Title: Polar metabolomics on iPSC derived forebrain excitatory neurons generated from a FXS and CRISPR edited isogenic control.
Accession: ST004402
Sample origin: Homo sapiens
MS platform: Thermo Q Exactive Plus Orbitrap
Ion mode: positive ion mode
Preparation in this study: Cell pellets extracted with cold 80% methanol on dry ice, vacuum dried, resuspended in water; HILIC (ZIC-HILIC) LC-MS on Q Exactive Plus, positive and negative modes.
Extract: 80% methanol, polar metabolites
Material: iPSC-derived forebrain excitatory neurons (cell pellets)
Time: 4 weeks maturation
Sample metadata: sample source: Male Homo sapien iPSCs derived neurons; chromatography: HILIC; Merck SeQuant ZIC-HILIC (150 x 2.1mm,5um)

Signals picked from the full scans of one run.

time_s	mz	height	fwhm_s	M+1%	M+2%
230	154.061	4.7e4	23	-	-
230	171.078	4.6e4	13	-	-
230	182.118	4.5e4	97	-	-
230	262.144	4.3e4	10	-	-
230	272.186	4.3e4	17	-	-
230	186.149	4.1e4	22	-	-
230	297.242	3.6e4	17	-	-
230	192.077	3.5e4	10	-	-
230	335.158	3.4e4	9	-	-
232	196.077	6.3e4	15	-	-
232	227.103	5.0e4	46	-	-
232	105.074	3.3e4	32	-	-
232	193.122	3.3e4	22	-	-
232	89.060	2.8e4	12	-	-
233	178.116	9.7e4	9	-	-
233	198.088	5.3e4	85	-	-
233	85.040	4.1e4	9	-	-
233	146.060	3.9e4	17	-	-
235	136.087	3.3e5	184	-	-
235	122.071	2.9e5	185	-	-
235	85.077	2.3e5	188	-	-
235	102.128	1.9e5	163	-	-
235	124.076	1.8e5	26	-	-
235	150.103	1.6e5	124	-	-
235	123.092	9.0e4	126	-	-
235	122.060	6.9e4	30	-	-
235	229.155	6.8e4	46	-	-
235	169.986	6.6e4	58	-	-
235	121.076	6.3e4	138	-	-
235	84.045	5.8e4	122	-	-
235	184.133	4.9e4	74	-	-
235	141.051	4.7e4	7	-	-
235	201.139	4.4e4	41	-	-
235	252.025	4.4e4	6	-	-
235	217.105	4.3e4	10	-	-
235	191.085	4.2e4	33	-	-
235	125.090	3.8e4	7	-	-
235	182.190	3.6e4	9	-	-
236	101.071	2.4e5	117	-	-
236	149.082	1.8e5	182	-	-
